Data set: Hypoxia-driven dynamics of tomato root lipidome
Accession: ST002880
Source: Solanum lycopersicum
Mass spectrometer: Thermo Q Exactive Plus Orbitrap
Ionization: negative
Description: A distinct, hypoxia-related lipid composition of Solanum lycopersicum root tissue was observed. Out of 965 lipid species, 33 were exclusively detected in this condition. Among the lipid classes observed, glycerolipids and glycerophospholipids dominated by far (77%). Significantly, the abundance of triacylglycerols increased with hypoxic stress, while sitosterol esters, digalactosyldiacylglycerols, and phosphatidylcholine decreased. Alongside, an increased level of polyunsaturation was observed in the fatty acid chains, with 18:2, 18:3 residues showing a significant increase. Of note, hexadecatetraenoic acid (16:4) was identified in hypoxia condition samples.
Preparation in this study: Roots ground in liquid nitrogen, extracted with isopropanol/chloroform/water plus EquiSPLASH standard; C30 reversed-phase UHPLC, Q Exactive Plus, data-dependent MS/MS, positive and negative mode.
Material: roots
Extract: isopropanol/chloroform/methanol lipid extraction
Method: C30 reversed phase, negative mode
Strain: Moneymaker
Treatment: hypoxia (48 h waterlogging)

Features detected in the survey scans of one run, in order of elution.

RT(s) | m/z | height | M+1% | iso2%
963 | 158.909 | 1.0e5 | - | -
963 | 160.935 | 1.0e5 | - | -
963 | 198.864 | 9.9e4 | - | -
963 | 330.857 | 8.8e4 | - | -
963 | 629.127 | 8.3e4 | 41 | -
963 | 583.137 | 7.9e4 | - | -
963 | 669.451 | 7.5e4 | - | -
963 | 115.941 | 7.4e4 | - | -
963 | 332.827 | 7.2e4 | - | -
963 | 157.900 | 6.6e4 | - | -
963 | 115.925 | 6.5e4 | - | -
963 | 202.857 | 5.7e4 | - | -
963 | 135.894 | 5.5e4 | - | -
965 | 118.926 | 3.2e5 | - | -
965 | 226.978 | 3.1e5 | 8 | -
965 | 102.931 | 1.6e5 | - | -
965 | 158.981 | 1.3e5 | - | -
965 | 333.856 | 1.1e5 | - | -
965 | 127.039 | 1.1e5 | - | -
965 | 210.916 | 9.0e4 | - | -
965 | 338.858 | 8.5e4 | - | -
965 | 190.921 | 6.8e4 | - | -
965 | 158.983 | 5.8e4 | - | -
965 | 828.575 | 5.6e4 | 57 | -
965 | 332.856 | 5.5e4 | - | -
967 | 115.960 | 1.1e5 | - | -
967 | 159.041 | 9.8e4 | - | -
967 | 116.933 | 5.9e4 | - | -
967 | 144.980 | 5.6e4 | - | -
968 | 792.577 | 5.0e5 | 48 | 15
968 | 643.179 | 2.2e5 | - | -
970 | 754.540 | 2.4e5 | 57 | -
970 | 112.980 | 1.8e5 | - | -
973 | 113.023 | 2.4e5 | - | -
975 | 951.626 | 1.0e5 | 47 | -
975 | 775.550 | 8.4e4 | 56 | -
976 | 814.559 | 1.9e5 | 45 | -
976 | 239.060 | 1.4e5 | - | -
976 | 165.040 | 1.3e5 | - | -
976 | 223.028 | 6.6e4 | - | -
976 | 313.079 | 6.2e4 | - | -
978 | 856.608 | 2.5e5 | 58 | 18
979 | 596.526 | 6.8e4 | 35 | -
979 | 193.931 | 6.2e4 | - | -
980 | 581.526 | 8.9e4 | 40 | -
981 | 698.504 | 3.0e5 | - | -
981 | 989.642 | 3.7e5 | 66 | 21
981 | 813.576 | 1.1e5 | - | -
981 | 870.624 | 6.4e4 | - | -
983 | 112.998 | 7.2e4 | - | -
985 | 863.566 | 1.3e5 | 45 | -
986 | 580.495 | 8.4e4 | 53 | -
989 | 977.642 | 1.7e5 | 67 | 20
990 | 113.024 | 1.5e5 | - | -
992 | 342.855 | 3.4e5 | - | -
992 | 146.922 | 3.2e5 | - | -
992 | 341.857 | 2.9e5 | - | -
992 | 159.040 | 9.5e4 | - | -
992 | 839.589 | 6.4e4 | - | -
992 | 705.512 | 5.8e4 | - | -
994 | 117.918 | 4.3e5 | - | -
994 | 256.906 | 1.9e5 | - | -
994 | 158.981 | 1.2e5 | - | -
994 | 332.827 | 1.2e5 | - | -
994 | 343.852 | 1.0e5 | - | -
994 | 115.915 | 9.2e4 | - | -
994 | 112.998 | 6.5e4 | - | -
994 | 158.990 | 5.5e4 | - | -
994 | 193.931 | 5.4e4 | - | -
994 | 294.950 | 5.3e4 | - | -
995 | 779.605 | 9.9e4 | 34 | -
995 | 248.960 | 7.0e4 | - | -
997 | 259.901 | 4.3e5 | 7 | -
997 | 134.921 | 1.8e5 | - | -
997 | 112.980 | 1.7e5 | - | -
997 | 158.968 | 1.3e5 | - | -
997 | 115.915 | 1.0e5 | - | -
997 | 242.906 | 7.2e4 | - | -
997 | 116.922 | 5.3e4 | - | -
998 | 844.608 | 3.5e5 | 61 | 14
998 | 201.858 | 2.3e5 | - | -
998 | 115.879 | 1.1e5 | - | -
998 | 198.864 | 1.1e5 | - | -
998 | 274.896 | 1.1e5 | - | -
1002 | 114.933 | 5.3e5 | - | -
1002 | 699.501 | 1.7e5 | 38 | -
1002 | 814.606 | 1.1e5 | 44 | -
1002 | 135.894 | 8.5e4 | - | -
1003 | 117.918 | 4.9e5 | - | -
1003 | 749.534 | 4.3e5 | 49 | 15
1003 | 226.978 | 3.5e5 | - | -
1003 | 112.990 | 7.7e4 | - | -
1003 | 116.931 | 7.1e4 | - | -
1005 | 100.925 | 3.8e5 | - | -
1005 | 112.980 | 1.9e5 | - | -
1005 | 115.923 | 1.0e5 | - | -
1005 | 704.524 | 9.2e4 | 36 | -
1006 | 144.978 | 5.8e4 | - | -
1008 | 113.023 | 2.4e5 | - | -
1008 | 116.967 | 6.8e4 | - | -
1010 | 956.675 | 3.9e5 | 65 | 28
1010 | 643.179 | 3.3e5 | - | -
1010 | 738.507 | 1.1e5 | 46 | -
1010 | 112.998 | 7.2e4 | - | -
1013 | 891.469 | 6.9e4 | 54 | -
1014 | 768.555 | 4.6e5 | 50 | 17
1014 | 930.660 | 1.4e5 | 56 | -
1016 | 145.050 | 3.5e5 | - | -
1016 | 597.189 | 2.4e5 | 46 | -
1016 | 644.181 | 1.7e5 | 36 | -
1016 | 521.340 | 1.3e5 | 43 | 31
1016 | 116.923 | 7.9e4 | - | -
1016 | 116.932 | 7.1e4 | - | -
1018 | 127.039 | 1.1e5 | - | -
1018 | 806.592 | 1.1e5 | 39 | -
1018 | 158.892 | 6.4e4 | - | -
1019 | 687.497 | 6.1e4 | 45 | -
1021 | 112.988 | 1.8e5 | - | -
1021 | 629.127 | 9.0e4 | 48 | -
1021 | 206.883 | 8.1e4 | - | -
1021 | 144.928 | 6.7e4 | - | -
1022 | 115.915 | 1.0e5 | - | -
1022 | 112.990 | 9.1e4 | - | -
1022 | 115.925 | 6.6e4 | - | -
1024 | 117.918 | 5.1e5 | - | -
1024 | 112.945 | 1.8e5 | - | -
1026 | 194.035 | 9.3e4 | - | -
1027 | 844.608 | 4.2e5 | 52 | 14
1027 | 826.561 | 1.5e5 | 53 | 27
1029 | 206.972 | 1.1e5 | - | -
1029 | 670.563 | 5.8e4 | - | -
1031 | 598.542 | 5.2e5 | 48 | 10
1031 | 666.529 | 3.0e5 | 48 | -
1031 | 712.520 | 2.9e5 | 53 | 20
1031 | 801.574 | 6.0e4 | 58 | -
1031 | 840.577 | 5.5e4 | 75 | -
1032 | 856.608 | 4.8e5 | 50 | 13
1032 | 756.555 | 1.5e5 | 48 | -
1032 | 160.892 | 1.3e5 | - | -
1032 | 115.961 | 1.2e5 | - | -
1032 | 180.973 | 9.6e4 | - | -
1034 | 113.023 | 2.6e5 | - | -
1035 | 827.592 | 1.1e5 | 56 | -
1035 | 794.571 | 9.8e4 | 53 | -
1037 | 159.041 | 9.9e4 | - | -
1037 | 144.916 | 7.7e4 | - | -
1039 | 112.981 | 1.6e5 | - | -
1040 | 118.931 | 1.2e5 | - | -
1040 | 111.007 | 6.6e4 | - | -
1040 | 119.933 | 6.6e4 | - | -
1042 | 115.879 | 1.2e5 | - | -
1042 | 338.858 | 1.0e5 | - | -
1042 | 144.866 | 7.3e4 | - | -
1045 | 158.968 | 1.3e5 | - | -
1045 | 115.915 | 1.2e5 | - | -
1045 | 116.923 | 7.2e4 | - | -
1047 | 100.925 | 4.6e5 | - | -
1047 | 201.859 | 2.4e5 | - | -
1047 | 501.395 | 1.5e5 | 47 | -
1047 | 763.550 | 8.0e4 | 59 | -
1047 | 116.931 | 7.4e4 | - | -
1047 | 854.629 | 5.7e4 | 60 | -
1048 | 112.945 | 1.8e5 | - | -
1048 | 274.896 | 1.3e5 | - | -
1050 | 158.968 | 1.3e5 | - | -
1051 | 134.921 | 2.1e5 | - | -
1051 | 200.851 | 8.9e4 | - | -
1051 | 116.969 | 6.6e4 | - | -
1053 | 226.978 | 4.2e5 | - | -
1053 | 130.928 | 3.4e5 | - | -
1053 | 199.850 | 3.3e5 | - | -
1053 | 303.899 | 2.5e5 | 25 | -
1053 | 213.910 | 2.4e5 | - | -
1053 | 115.924 | 1.5e5 | - | -
1053 | 330.857 | 1.5e5 | - | -
1053 | 242.906 | 7.9e4 | - | -
1054 | 259.901 | 4.2e5 | - | -
1054 | 113.023 | 2.4e5 | - | -
1054 | 336.856 | 2.3e5 | 14 | -
1054 | 333.856 | 1.6e5 | - | -
1054 | 115.915 | 1.3e5 | - | -
1054 | 112.998 | 8.2e4 | - | -
1054 | 214.909 | 7.3e4 | - | -
1054 | 217.854 | 6.9e4 | - | -
1054 | 244.849 | 6.5e4 | - | -
1054 | 152.995 | 6.3e4 | - | -
1056 | 260.899 | 1.2e5 | - | -
1056 | 160.934 | 1.1e5 | - | -
1056 | 158.892 | 9.4e4 | - | -
1058 | 583.136 | 9.3e4 | - | -
1058 | 417.876 | 8.6e4 | - | -
1058 | 798.566 | 7.2e4 | 48 | -
1059 | 756.555 | 4.4e5 | 50 | 11
1059 | 145.930 | 4.3e5 | - | -
1059 | 334.855 | 1.5e5 | - | -
1059 | 115.959 | 1.3e5 | - | -
1059 | 159.039 | 1.0e5 | - | -
1059 | 944.674 | 5.8e4 | - | -
1059 | 794.571 | 5.4e4 | - | -
1061 | 471.385 | 2.6e5 | 32 | -
